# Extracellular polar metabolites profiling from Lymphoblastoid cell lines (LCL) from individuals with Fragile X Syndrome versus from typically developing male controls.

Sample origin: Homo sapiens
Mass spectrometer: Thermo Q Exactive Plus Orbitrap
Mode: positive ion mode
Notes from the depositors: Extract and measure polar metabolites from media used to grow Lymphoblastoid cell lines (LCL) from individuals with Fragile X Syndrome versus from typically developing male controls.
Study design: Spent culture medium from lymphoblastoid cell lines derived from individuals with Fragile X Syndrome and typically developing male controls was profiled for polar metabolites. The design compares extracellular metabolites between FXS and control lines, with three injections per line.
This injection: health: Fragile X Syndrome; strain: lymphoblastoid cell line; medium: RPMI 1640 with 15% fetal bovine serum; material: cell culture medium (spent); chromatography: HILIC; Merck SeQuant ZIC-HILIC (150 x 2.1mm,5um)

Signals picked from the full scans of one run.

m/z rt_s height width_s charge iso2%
88.076 801 6.0e6 25 - -
74.097 804 1.1e7 7 - -
115.123 807 1.7e6 26 - -
74.097 813 1.3e7 6 - -
128.953 814 8.3e5 22 - -
127.098 814 4.5e5 29 - -
189.134 817 1.5e6 22 1 -
111.092 822 8.9e5 35 - -
87.092 822 6.0e5 10 - -
115.123 823 1.6e6 9 - -
125.071 825 4.5e5 26 - -
74.097 828 1.3e7 18 - -
112.087 828 1.2e6 16 - -
127.098 828 4.5e5 92 - -
115.123 830 1.4e6 23 - -
87.092 830 6.0e5 9 - -
88.076 832 5.9e6 19 - -
123.040 836 7.3e5 76 - -
128.954 838 1.0e6 25 - -
87.092 839 5.7e5 10 - -
112.087 845 9.5e5 15 - -
74.097 849 1.2e7 12 - -
88.076 851 6.0e6 15 - -
87.092 852 5.5e5 34 - -
74.097 858 1.1e7 7 - -
128.953 858 1.0e6 15 - -
112.087 861 7.9e5 10 - -
74.097 863 1.2e7 6 - -
88.076 867 6.2e6 16 - -
128.954 870 1.1e6 16 - -
112.087 871 6.9e5 12 - -
74.097 873 1.3e7 29 1 -
111.092 880 8.4e5 60 - -
88.076 886 6.0e6 19 - -
171.149 886 2.7e6 312 - -
87.092 886 4.4e5 19 - -
128.954 890 1.1e6 18 - -
74.097 895 1.4e7 6 1 -
100.112 895 4.5e5 34 - -
74.097 899 1.2e7 22 - -
171.149 905 2.8e6 31 - -
112.087 909 4.6e5 9 - -
88.076 918 6.1e6 13 - -
74.097 923 1.2e7 6 - -
74.097 946 1.3e7 7 - -
88.076 948 6.0e6 9 - -
114.091 948 9.9e5 275 - -
74.097 955 1.3e7 12 - -
88.076 955 6.3e6 6 - -
128.954 956 1.3e6 66 - -
74.097 964 1.1e7 4 - -
74.097 971 1.2e7 4 - -
88.076 972 6.3e6 15 - -
74.097 980 1.3e7 18 - -
